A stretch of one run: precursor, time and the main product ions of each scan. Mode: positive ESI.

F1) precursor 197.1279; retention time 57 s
Peak	mass	Relative %
1	95.054	14
2	96.042	22
3	98.059	14
4	120.953	19
5	121.951	14
6	130.964	14
7	134.091	22
8	134.944	17
9	135.059	17
10	138.954	49
11	140.955	26
12	156.966	53
13	158.969	37
14	174.979	100

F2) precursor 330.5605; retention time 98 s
Peak	mass	Relative %
1	134.060	7
2	144.043	15
3	162.056	100
4	163.059	19
5	190.050	8
6	202.018	16
7	206.013	12
8	220.029	23
9	236.022	9
10	238.039	21
11	246.007	22
12	254.034	18
13	264.017	37
14	282.029	44

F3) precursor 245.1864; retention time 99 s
Peak	mass	Relative %
1	86.095	15
2	116.049	9
3	134.060	10
4	144.043	35
5	162.056	100
6	184.008	11
7	200.003	9
8	202.018	19
9	206.013	13
10	210.046	9
11	220.028	20
12	224.023	14
13	236.024	9
14	238.040	16

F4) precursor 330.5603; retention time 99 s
Peak	mass	Relative %
1	144.044	11
2	162.055	100
3	163.059	9
4	202.017	17
5	206.012	12
6	210.044	7
7	220.029	14
8	224.022	9
9	238.039	16
10	246.008	21
11	254.034	11
12	256.049	9
13	264.018	29
14	282.028	34

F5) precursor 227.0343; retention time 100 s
Peak	mass	Relative %
1	116.048	23
2	134.059	18
3	138.964	20
4	144.044	69
5	145.049	20
6	156.976	21
7	162.056	100
8	174.021	15
9	174.986	27
10	184.007	33
11	184.968	20
12	202.017	28
13	220.028	30
14	225.029	15

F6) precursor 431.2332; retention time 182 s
Peak	mass	Relative %
1	84.080	40
2	86.096	76
3	102.056	41
4	108.044	48
5	110.072	88
6	116.073	48
7	132.080	40
8	136.075	97
9	144.065	40
10	162.057	42
11	173.128	65
12	187.144	83
13	221.128	100
14	247.110	66

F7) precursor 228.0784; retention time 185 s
Peak	mass	Relative %
1	114.091	10
2	123.044	100
3	124.048	10
4	160.991	55
5	165.058	16
6	170.045	12
7	179.001	43
8	180.005	12
9	184.991	16
10	197.013	38
11	203.003	46
12	211.024	11
13	215.024	20
14	221.014	48

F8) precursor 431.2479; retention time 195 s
Peak	mass	Relative %
1	84.081	84
2	86.096	100
3	110.070	61
4	120.079	80
5	130.066	50
6	136.077	41
7	143.118	76
8	157.133	60
9	173.129	58
10	197.128	64
11	201.125	52
12	213.121	41
13	243.137	53
14	275.140	65

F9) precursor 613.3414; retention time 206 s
Peak	mass	Relative %
1	86.099	3
2	116.067	4
3	120.080	4
4	127.040	3
5	137.058	4
6	199.183	3
7	207.108	3
8	215.137	8
9	229.156	5
10	231.169	4
11	271.100	4
12	276.104	3
13	341.111	3
14	613.340	100

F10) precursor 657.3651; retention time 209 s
Peak	mass	Relative %
1	116.068	2
2	120.079	4
3	141.067	2
4	159.092	4
5	171.074	2
6	213.123	3
7	215.139	3
8	217.085	4
9	229.157	2
10	244.097	2
11	315.128	2
12	337.132	2
13	359.175	2
14	657.366	100

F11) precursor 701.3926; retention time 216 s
Peak	mass	Relative %
1	86.095	15
2	116.068	14
3	120.083	12
4	129.102	17
5	132.108	14
6	147.076	13
7	180.100	12
8	213.126	12
9	216.116	12
10	228.130	11
11	395.195	12
12	400.179	12
13	412.251	14
14	701.394	100

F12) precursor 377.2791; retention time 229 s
Peak	mass	Relative %
1	91.053	87
2	120.078	91
3	136.076	82
4	143.085	89
5	150.093	87
6	166.092	80
7	181.090	80
8	186.082	89
9	194.097	86
10	203.108	77
11	216.131	87
12	227.065	78
13	316.190	100
14	342.237	94

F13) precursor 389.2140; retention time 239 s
Peak	mass	Relative %
1	120.079	27
2	130.063	14
3	161.058	12
4	163.108	11
5	203.073	11
6	253.081	13
7	260.178	11
8	271.099	13
9	317.193	100
10	318.196	12
11	350.857	10
12	387.202	15
13	387.230	10
14	389.213	86

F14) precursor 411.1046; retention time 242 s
Peak	mass	Relative %
1	100.073	27
2	120.082	21
3	145.028	31
4	147.045	50
5	168.100	24
6	177.055	100
7	178.058	32
8	198.077	22
9	216.106	19
10	235.148	24
11	363.143	22
12	367.118	19
13	393.220	21
14	411.105	25

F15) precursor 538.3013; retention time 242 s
Peak	mass	Relative %
1	86.096	5
2	120.079	5
3	148.003	5
4	163.086	41
5	164.090	7
6	181.097	35
7	182.099	5
8	248.176	100
9	249.180	20
10	276.170	18
11	277.174	7

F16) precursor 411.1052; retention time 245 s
Peak	mass	Relative %
1	105.070	25
2	116.070	25
3	120.079	29
4	122.095	26
5	177.052	23
6	180.100	23
7	191.105	31
8	235.083	32
9	255.150	42
10	261.188	25
11	292.123	26
12	348.206	23
13	408.272	21
14	411.105	100

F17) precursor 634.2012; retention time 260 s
Peak	mass	Relative %
1	98.061	8
2	120.082	13
3	200.104	9
4	324.170	8
5	502.256	9
6	518.232	13
7	534.223	17
8	535.230	8
9	536.233	100
10	536.326	7
11	537.235	42
12	538.236	23
13	542.242	7
14	554.249	20

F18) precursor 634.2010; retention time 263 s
Peak	mass	Relative %
1	187.148	5
2	211.144	8
3	256.099	5
4	500.216	5
5	518.229	5
6	520.257	5
7	534.226	9
8	536.235	100
9	536.303	6
10	537.237	23
11	538.236	14
12	539.240	5
13	554.242	9
14	556.257	6

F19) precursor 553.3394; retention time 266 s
Peak	mass	Relative %
1	91.053	5
2	164.072	5
3	184.112	14
4	212.106	9
5	254.154	12
6	256.176	5
7	279.182	9
8	297.196	100
9	298.199	19
10	325.191	36
11	326.195	6
12	438.275	11
13	439.276	5
14	553.339	5

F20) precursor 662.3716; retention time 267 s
Peak	mass	Relative %
1	120.083	16
2	129.105	17
3	244.128	27
4	259.165	82
5	260.167	18
6	261.157	14
7	400.241	18
8	462.268	17
9	468.211	15
10	525.182	15
11	542.250	100
12	543.198	20
13	543.252	31
14	588.205	15

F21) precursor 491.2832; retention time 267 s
Peak	mass	Relative %
1	84.078	8
2	211.146	8
3	217.091	8
4	229.074	10
5	245.072	11
6	247.084	8
7	259.060	8
8	351.185	13
9	369.194	18
10	387.207	8
11	419.261	98
12	420.267	18
13	433.281	13
14	491.282	100

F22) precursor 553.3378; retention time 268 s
Peak	mass	Relative %
1	120.082	11
2	184.109	22
3	186.097	11
4	212.110	17
5	249.160	8
6	254.155	12
7	255.161	7
8	269.148	7
9	295.164	11
10	297.196	100
11	298.201	44
12	307.130	7
13	325.190	43
14	326.193	15

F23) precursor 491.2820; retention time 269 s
Peak	mass	Relative %
1	138.047	19
2	161.136	24
3	177.126	26
4	225.122	21
5	304.187	27
6	351.191	19
7	352.187	26
8	388.207	38
9	419.264	82
10	419.314	23
11	420.267	27
12	421.285	23
13	489.307	28
14	491.282	100

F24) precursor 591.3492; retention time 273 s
Peak	mass	Relative %
1	91.053	3
2	117.070	4
3	191.085	5
4	233.133	20
5	234.136	4
6	278.191	100
7	279.194	25

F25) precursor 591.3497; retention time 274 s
Peak	mass	Relative %
1	117.069	4
2	233.133	20
3	234.137	3
4	278.191	100
5	279.194	20
6	280.197	3

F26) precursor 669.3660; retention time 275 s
Peak	mass	Relative %
1	233.133	15
2	278.191	100
3	279.194	20

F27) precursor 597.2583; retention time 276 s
Peak	mass	Relative %
1	126.021	29
2	159.117	13
3	199.150	18
4	208.064	18
5	209.133	18
6	213.165	20
7	227.143	29
8	227.181	16
9	278.190	31
10	279.193	22
11	319.242	21
12	337.253	69
13	462.268	100
14	463.271	39

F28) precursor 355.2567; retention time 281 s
Peak	mass	Relative %
1	93.069	78
2	105.069	66
3	121.099	86
4	131.084	96
5	133.099	77
6	147.115	66
7	157.097	99
8	159.115	69
9	161.130	89
10	173.134	72
11	185.132	72
12	199.145	66
13	213.160	96
14	247.167	100

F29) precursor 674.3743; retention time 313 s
Peak	mass	Relative %
1	116.072	11
2	120.079	13
3	129.102	14
4	133.098	11
5	158.116	9
6	171.147	11
7	217.083	10
8	263.137	13
9	271.165	100
10	272.168	9
11	331.881	9
12	340.220	9
13	347.051	11
14	536.233	14

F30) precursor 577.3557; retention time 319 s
Peak	mass	Relative %
1	84.054	2
2	116.072	2
3	176.108	2
4	289.186	2
5	299.171	2
6	313.198	2
7	314.168	2
8	330.109	2
9	447.295	2
10	464.253	2
11	505.335	53
12	506.339	14
13	507.340	3
14	577.355	100

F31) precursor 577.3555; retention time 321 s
Peak	mass	Relative %
1	116.068	1
2	120.080	1
3	129.103	1
4	197.126	1
5	371.235	1
6	505.334	42
7	506.337	14
8	507.336	3
9	577.356	100

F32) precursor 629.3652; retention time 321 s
Peak	mass	Relative %
1	129.067	9
2	136.076	16
3	137.110	8
4	201.124	8
5	231.143	10
6	291.198	10
7	366.184	9
8	390.183	13
9	391.962	8
10	398.201	8
11	403.255	9
12	432.262	8
13	466.376	9
14	629.362	100

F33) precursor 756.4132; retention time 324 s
Peak	mass	Relative %
1	84.079	46
2	129.101	100
3	173.128	43
4	176.038	44
5	200.106	38
6	201.126	72
7	213.090	31
8	244.095	34
9	264.097	34
10	286.136	47
11	490.173	35
12	753.459	55
13	753.504	34
14	754.468	34

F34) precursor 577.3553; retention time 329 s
Peak	mass	Relative %
1	84.085	12
2	110.070	9
3	128.954	9
4	129.100	9
5	233.080	9
6	352.389	9
7	358.216	9
8	364.967	10
9	378.853	10
10	505.337	76
11	506.345	14
12	520.132	9
13	575.348	16
14	577.357	100

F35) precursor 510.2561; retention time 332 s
Peak	mass	Relative %
1	140.069	15
2	164.076	16
3	185.013	14
4	232.147	15
5	255.146	18
6	283.141	20
7	301.825	18
8	327.848	16
9	353.233	21
10	367.203	46
11	413.204	68
12	414.201	28
13	492.799	15
14	510.259	100

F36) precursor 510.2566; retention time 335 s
Peak	mass	Relative %
1	95.082	35
2	149.083	30
3	166.074	30
4	201.121	41
5	300.121	45
6	301.179	31
7	327.189	51
8	368.100	38
9	383.884	31
10	398.860	32
11	401.150	34
12	413.202	78
13	490.265	32
14	510.258	100

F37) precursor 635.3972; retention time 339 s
Peak	mass	Relative %
1	86.097	2
2	104.060	2
3	129.100	2
4	175.088	2
5	259.163	1
6	353.205	3
7	524.885	2
8	539.764	2
9	563.377	26
10	564.379	8
11	564.459	2
12	565.385	3
13	621.329	2
14	635.397	100

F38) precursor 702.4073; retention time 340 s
Peak	mass	Relative %
1	86.096	3
2	116.071	3
3	229.155	5
4	243.151	3
5	287.176	10
6	297.160	3
7	333.182	100
8	334.184	23
9	361.175	4
10	446.264	5
11	474.260	10
12	475.260	3
13	587.341	5

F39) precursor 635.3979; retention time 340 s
Peak	mass	Relative %
1	110.071	2
2	120.083	2
3	129.103	2
4	136.075	1
5	332.203	1
6	353.405	1
7	360.840	2
8	390.185	2
9	502.382	1
10	536.228	2
11	563.375	38
12	564.382	13
13	565.383	2
14	635.398	100

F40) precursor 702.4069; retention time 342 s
Peak	mass	Relative %
1	110.071	4
2	116.070	7
3	174.092	4
4	229.153	5
5	243.149	4
6	287.177	14
7	297.162	5
8	315.170	6
9	333.181	100
10	334.183	30
11	402.239	4
12	446.266	5
13	474.257	8
14	587.340	6

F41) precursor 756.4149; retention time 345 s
Peak	mass	Relative %
1	86.094	33
2	129.102	100
3	176.037	52
4	187.141	35
5	201.123	46
6	219.079	24
7	229.118	42
8	244.092	49
9	247.075	35
10	284.163	31
11	286.143	33
12	298.100	34
13	456.156	24
14	472.160	23

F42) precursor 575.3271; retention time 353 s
Peak	mass	Relative %
1	116.070	8
2	124.111	9
3	158.097	21
4	172.117	14
5	229.153	12
6	271.181	100
7	272.183	26
8	273.190	5
9	299.174	46
10	300.180	8
11	319.184	33
12	320.183	5
13	347.179	9
14	412.257	8

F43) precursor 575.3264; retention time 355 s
Peak	mass	Relative %
1	116.073	9
2	124.112	10
3	158.097	19
4	172.115	14
5	206.099	15
6	229.161	14
7	271.181	100
8	272.186	33
9	299.175	61
10	300.180	11
11	319.187	29
12	320.184	9
13	321.196	11
14	322.178	13

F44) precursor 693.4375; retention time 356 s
Peak	mass	Relative %
1	121.939	2
2	147.080	2
3	173.088	2
4	185.095	3
5	200.141	2
6	383.865	2
7	397.903	2
8	410.175	2
9	563.393	2
10	621.419	14
11	622.426	5
12	623.429	3
13	624.544	2
14	693.439	100

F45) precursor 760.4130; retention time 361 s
Peak	mass	Relative %
1	86.098	31
2	110.073	31
3	129.102	100
4	171.077	34
5	176.038	58
6	201.124	98
7	229.119	81
8	231.083	32
9	243.146	33
10	244.093	38
11	247.076	45
12	286.139	61
13	298.104	57
14	474.160	51

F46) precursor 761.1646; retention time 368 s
Peak	mass	Relative %
1	86.098	49
2	129.101	53
3	132.080	32
4	147.110	33
5	176.041	62
6	200.100	35
7	201.123	100
8	229.121	36
9	231.080	84
10	244.090	29
11	284.159	33
12	286.139	51
13	298.100	43
14	490.163	39

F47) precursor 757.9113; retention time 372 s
Peak	mass	Relative %
1	86.096	35
2	129.101	63
3	176.037	72
4	187.145	40
5	199.181	34
6	201.125	100
7	219.080	37
8	226.120	33
9	231.079	34
10	244.092	62
11	247.077	44
12	264.102	41
13	315.130	37
14	490.161	35

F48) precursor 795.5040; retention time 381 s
Peak	mass	Relative %
1	83.062	20
2	96.046	24
3	110.069	44
4	112.084	19
5	174.061	17
6	183.148	19
7	201.119	22
8	217.079	28
9	220.068	17
10	244.128	19
11	368.398	22
12	456.257	18
13	635.742	18
14	795.508	100

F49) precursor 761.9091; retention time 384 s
Peak	mass	Relative %
1	86.094	44
2	129.102	100
3	140.068	31
4	187.144	42
5	199.081	34
6	201.126	50
7	202.128	34
8	213.071	57
9	226.120	31
10	231.080	74
11	244.093	35
12	248.106	34
13	286.143	36
14	357.172	38

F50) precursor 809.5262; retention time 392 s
Peak	mass	Relative %
1	86.099	4
2	121.080	4
3	166.048	4
4	258.776	4
5	259.140	4
6	508.528	4
7	539.977	4
8	556.913	4
9	564.806	4
10	592.427	4
11	701.162	4
12	730.054	4
13	737.495	4
14	809.524	100

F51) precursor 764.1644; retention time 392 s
Peak	mass	Relative %
1	86.095	58
2	129.102	100
3	130.108	36
4	187.144	45
5	200.103	37
6	201.124	52
7	229.119	46
8	231.080	58
9	243.152	45
10	244.094	73
11	286.144	40
12	315.129	44
13	315.155	39
14	376.254	48

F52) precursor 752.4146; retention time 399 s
Peak	mass	Relative %
1	86.096	49
2	129.101	100
3	183.111	42
4	187.145	35
5	201.124	70
6	213.072	38
7	229.117	51
8	231.080	82
9	244.092	53
10	248.106	48
11	284.160	39
12	286.140	80
13	456.156	66
14	474.166	48

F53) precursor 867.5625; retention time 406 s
Peak	mass	Relative %
1	113.071	7
2	127.065	8
3	281.085	7
4	354.167	6
5	380.146	6
6	566.321	7
7	622.761	8
8	642.184	7
9	647.889	6
10	669.712	8
11	687.224	7
12	721.719	7
13	795.552	8
14	867.564	100

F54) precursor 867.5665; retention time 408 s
Peak	mass	Relative %
1	104.052	7
2	129.065	8
3	131.078	8
4	147.111	7
5	156.079	7
6	174.948	7
7	589.312	7
8	591.953	8
9	600.354	9
10	631.843	7
11	795.536	10
12	825.352	7
13	853.388	7
14	867.567	100

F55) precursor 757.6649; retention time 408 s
Peak	mass	Relative %
1	86.095	53
2	129.102	53
3	176.037	61
4	200.103	32
5	201.123	100
6	226.118	30
7	229.117	30
8	231.080	42
9	243.147	29
10	244.093	33
11	247.076	34
12	264.100	30
13	357.172	40
14	490.163	39

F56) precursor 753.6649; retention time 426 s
Peak	mass	Relative %
1	86.096	54
2	129.101	100
3	187.144	66
4	201.124	98
5	226.122	36
6	229.117	68
7	231.080	97
8	244.095	81
9	248.106	39
10	286.139	70
11	298.105	47
12	315.130	53
13	456.155	46
14	474.167	38

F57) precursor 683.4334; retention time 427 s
Peak	mass	Relative %
1	155.074	4
2	182.047	4
3	187.141	4
4	250.163	4
5	301.133	5
6	355.126	4
7	371.859	4
8	416.147	4
9	427.826	4
10	511.769	4
11	573.235	4
12	643.905	4
13	644.011	5
14	683.433	100

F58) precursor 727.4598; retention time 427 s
Peak	mass	Relative %
1	80.058	12
2	116.037	8
3	263.111	9
4	274.923	7
5	374.362	9
6	456.932	8
7	458.995	9
8	518.243	7
9	530.154	8
10	545.738	7
11	546.254	8
12	667.692	7
13	723.017	7
14	727.460	100

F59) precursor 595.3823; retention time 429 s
Peak	mass	Relative %
1	127.036	5
2	276.197	3
3	310.934	3
4	315.232	4
5	319.224	3
6	323.253	4
7	328.882	3
8	375.244	3
9	387.793	3
10	462.353	5
11	526.795	3
12	591.883	5
13	592.384	4
14	595.380	100

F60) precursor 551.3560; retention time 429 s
Peak	mass	Relative %
1	142.068	3
2	155.069	3
3	200.108	3
4	269.916	3
5	271.155	4
6	301.138	4
7	310.903	3
8	380.371	3
9	395.840	3
10	418.860	3
11	465.240	3
12	479.253	3
13	488.124	3
14	551.356	100

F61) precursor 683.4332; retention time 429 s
Peak	mass	Relative %
1	112.054	7
2	156.106	8
3	330.379	7
4	330.882	7
5	345.233	7
6	423.065	8
7	429.048	7
8	481.305	7
9	488.812	6
10	518.782	7
11	588.798	8
12	679.941	9
13	681.438	7
14	683.434	100

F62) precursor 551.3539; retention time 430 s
Peak	mass	Relative %
1	84.955	3
2	191.056	3
3	201.093	4
4	252.874	4
5	287.145	3
6	294.916	3
7	345.283	3
8	375.987	3
9	396.929	3
10	465.240	4
11	472.803	3
12	518.323	8
13	548.361	3
14	551.356	100

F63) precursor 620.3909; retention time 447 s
Peak	mass	Relative %
1	268.983	15
2	289.941	15
3	292.926	18
4	321.246	29
5	351.964	20
6	393.970	35
7	413.979	16
8	455.990	15
9	475.993	19
10	477.988	41
11	540.002	99
12	541.008	37
13	558.017	47
14	620.390	100

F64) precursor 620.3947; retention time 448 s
Peak	mass	Relative %
1	287.954	15
2	289.945	18
3	291.940	16
4	309.954	19
5	331.952	16
6	353.958	18
7	413.975	17
8	415.969	28
9	455.993	32
10	475.993	25
11	477.993	34
12	540.005	92
13	558.014	46
14	620.393	100

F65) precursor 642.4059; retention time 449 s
Peak	mass	Relative %
1	116.043	10
2	232.965	10
3	321.258	14
4	337.117	10
5	343.221	11
6	365.140	24
7	374.805	11
8	458.944	10
9	502.850	10
10	591.237	11
11	596.857	11
12	629.043	11
13	640.404	13
14	642.405	100

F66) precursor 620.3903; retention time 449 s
Peak	mass	Relative %
1	289.947	19
2	309.951	18
3	331.958	22
4	351.959	16
5	373.967	14
6	393.969	30
7	413.972	19
8	415.968	16
9	455.983	20
10	477.993	35
11	540.008	71
12	558.011	36
13	591.397	15
14	620.393	100

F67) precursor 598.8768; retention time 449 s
Peak	mass	Relative %
1	80.945	8
2	169.131	8
3	277.113	8
4	297.238	10
5	297.262	8
6	304.119	10
7	326.165	8
8	347.247	8
9	375.367	9
10	390.090	8
11	393.088	8
12	434.799	9
13	512.129	9
14	598.877	100

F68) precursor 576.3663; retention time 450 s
Peak	mass	Relative %
1	99.079	11
2	103.038	11
3	186.120	10
4	206.082	12
5	245.141	10
6	249.189	11
7	256.892	10
8	301.139	19
9	306.202	11
10	337.204	15
11	343.223	11
12	441.285	10
13	468.090	10
14	576.366	100

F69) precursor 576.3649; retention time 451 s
Peak	mass	Relative %
1	87.048	14
2	195.108	12
3	270.975	11
4	297.239	11
5	301.145	19
6	319.173	11
7	337.233	11
8	342.889	12
9	386.275	12
10	452.789	12
11	547.354	13
12	547.381	11
13	547.860	17
14	576.364	100

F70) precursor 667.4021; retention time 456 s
Peak	mass	Relative %
1	115.077	10
2	120.080	15
3	183.064	11
4	185.164	10
5	186.123	10
6	222.134	10
7	244.902	10
8	278.014	9
9	321.225	10
10	350.876	10
11	399.213	10
12	635.432	14
13	664.463	11
14	667.406	100

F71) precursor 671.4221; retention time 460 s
Peak	mass	Relative %
1	120.078	6
2	170.056	6
3	222.911	7
4	300.886	6
5	365.960	7
6	406.275	7
7	418.873	6
8	444.797	6
9	480.764	6
10	493.276	6
11	642.460	6
12	668.399	7
13	669.416	11
14	671.427	100

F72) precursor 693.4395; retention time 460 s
Peak	mass	Relative %
1	87.044	11
2	159.965	10
3	281.172	12
4	300.890	13
5	304.130	11
6	400.251	10
7	455.251	13
8	471.469	11
9	609.371	11
10	622.023	10
11	664.486	10
12	672.416	15
13	675.007	11
14	693.437	100

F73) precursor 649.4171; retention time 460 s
Peak	mass	Relative %
1	84.047	9
2	117.097	7
3	215.097	7
4	270.920	7
5	289.171	7
6	349.009	8
7	396.996	7
8	468.822	9
9	524.120	9
10	620.393	7
11	620.437	10
12	620.910	15
13	647.437	9
14	649.411	100

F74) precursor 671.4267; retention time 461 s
Peak	mass	Relative %
1	177.130	8
2	216.119	9
3	329.194	8
4	359.259	8
5	359.866	9
6	371.216	12
7	390.350	10
8	392.221	8
9	422.224	8
10	521.725	8
11	540.189	8
12	609.733	8
13	642.419	14
14	671.427	100

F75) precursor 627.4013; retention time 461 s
Peak	mass	Relative %
1	87.044	10
2	184.073	9
3	234.743	9
4	285.119	9
5	295.227	10
6	301.148	9
7	302.145	11
8	331.209	9
9	369.222	10
10	591.906	9
11	598.385	15
12	624.036	13
13	624.386	9
14	627.401	100

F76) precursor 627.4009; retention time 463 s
Peak	mass	Relative %
1	89.060	7
2	132.077	6
3	189.023	6
4	300.114	6
5	325.215	9
6	329.184	7
7	344.231	7
8	419.231	7
9	473.097	6
10	599.390	6
11	606.395	7
12	624.388	7
13	625.382	9
14	627.398	100

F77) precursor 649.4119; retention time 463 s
Peak	mass	Relative %
1	103.038	12
2	248.073	10
3	289.135	13
4	347.172	11
5	349.236	11
6	368.703	11
7	400.911	10
8	417.060	11
9	423.209	10
10	461.832	10
11	553.358	20
12	620.917	22
13	647.333	14
14	649.414	100

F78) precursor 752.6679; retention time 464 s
Peak	mass	Relative %
1	86.095	36
2	129.103	49
3	161.091	28
4	201.125	66
5	227.068	28
6	230.149	41
7	231.081	100
8	244.093	59
9	284.161	34
10	286.140	42
11	315.129	35
12	456.154	33
13	474.163	57
14	523.325	28

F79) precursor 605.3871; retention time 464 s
Peak	mass	Relative %
1	108.085	17
2	240.918	8
3	273.180	9
4	279.202	7
5	285.163	9
6	301.141	10
7	354.280	8
8	381.174	8
9	414.786	11
10	547.688	10
11	569.396	8
12	576.387	8
13	577.527	7
14	605.387	100

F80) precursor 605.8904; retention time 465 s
Peak	mass	Relative %
1	87.040	24
2	164.919	25
3	172.094	24
4	183.020	27
5	269.166	27
6	301.136	39
7	317.160	27
8	321.233	23
9	325.231	25
10	359.870	28
11	375.194	44
12	522.647	24
13	576.391	24
14	605.884	100

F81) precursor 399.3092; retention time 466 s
Peak	mass	Relative %
1	121.102	9
2	136.062	9
3	173.097	9
4	217.137	9
5	275.111	10
6	280.109	9
7	286.174	9
8	296.299	10
9	304.865	10
10	343.218	18
11	358.205	9
12	367.216	10
13	379.317	10
14	399.309	100

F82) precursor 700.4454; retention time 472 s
Peak	mass	Relative %
1	117.094	15
2	158.958	7
3	205.145	7
4	240.921	7
5	255.062	7
6	327.225	29
7	339.222	7
8	372.241	7
9	373.231	16
10	374.227	21
11	389.192	8
12	545.204	7
13	585.287	7
14	700.444	100

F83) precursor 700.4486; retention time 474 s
Peak	mass	Relative %
1	69.977	7
2	79.064	10
3	90.975	12
4	108.089	7
5	158.969	8
6	181.153	7
7	327.226	26
8	330.806	7
9	339.218	10
10	358.269	7
11	373.234	25
12	650.407	7
13	671.458	8
14	700.445	100

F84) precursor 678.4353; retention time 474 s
Peak	mass	Relative %
1	91.066	9
2	261.224	7
3	264.926	7
4	305.242	10
5	313.203	7
6	325.340	8
7	351.251	39
8	352.255	22
9	353.263	10
10	420.832	7
11	447.302	7
12	456.792	8
13	557.640	7
14	678.430	100

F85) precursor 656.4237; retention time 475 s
Peak	mass	Relative %
1	175.133	11
2	255.155	7
3	257.115	7
4	267.151	7
5	277.202	7
6	325.233	11
7	327.228	13
8	328.204	7
9	351.258	7
10	361.187	8
11	379.334	9
12	386.268	8
13	397.725	7
14	656.422	100

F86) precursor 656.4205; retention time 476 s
Peak	mass	Relative %
1	117.089	11
2	128.957	7
3	179.189	8
4	202.121	7
5	233.174	7
6	295.199	7
7	327.226	11
8	351.250	9
9	353.265	8
10	355.276	8
11	386.815	7
12	414.279	7
13	627.414	10
14	656.419	100

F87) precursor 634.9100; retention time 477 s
Peak	mass	Relative %
1	299.140	8
2	301.143	9
3	307.223	8
4	319.149	8
5	327.225	11
6	347.218	8
7	373.225	10
8	390.263	9
9	469.270	8
10	525.842	9
11	545.353	9
12	605.399	8
13	607.423	8
14	634.910	100

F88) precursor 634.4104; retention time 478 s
Peak	mass	Relative %
1	115.073	11
2	117.088	9
3	158.969	7
4	226.955	7
5	278.903	10
6	302.149	9
7	305.257	13
8	328.229	11
9	345.209	8
10	448.729	7
11	577.622	7
12	605.390	11
13	605.897	8
14	634.408	100

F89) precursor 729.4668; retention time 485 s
Peak	mass	Relative %
1	103.039	7
2	117.090	6
3	120.086	10
4	146.906	6
5	157.101	7
6	264.923	6
7	278.906	6
8	300.883	8
9	333.144	6
10	343.262	6
11	448.296	7
12	710.828	6
13	727.479	6
14	729.470	100

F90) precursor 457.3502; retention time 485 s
Peak	mass	Relative %
1	182.942	5
2	191.174	5
3	224.022	4
4	301.138	4
5	320.888	5
6	321.244	5
7	331.218	8
8	355.246	4
9	361.131	4
10	375.105	5
11	387.273	4
12	388.251	4
13	455.340	4
14	457.349	100

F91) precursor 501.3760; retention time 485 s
Peak	mass	Relative %
1	90.977	8
2	158.962	8
3	161.063	7
4	166.079	8
5	181.054	8
6	223.095	8
7	259.076	8
8	317.166	10
9	318.907	12
10	326.898	9
11	329.228	8
12	380.844	8
13	490.793	9
14	501.374	100

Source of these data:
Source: Mus musculus
Acquired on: maXis
Study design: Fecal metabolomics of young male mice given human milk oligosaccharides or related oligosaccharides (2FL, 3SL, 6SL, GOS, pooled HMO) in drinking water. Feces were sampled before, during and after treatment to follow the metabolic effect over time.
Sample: time: day of treatment: d3; material: feces; method: C18 reverse phase, positive ESI LC-MS/MS; treatment stage: Treatment; treatment: HMO in drinking water
Repository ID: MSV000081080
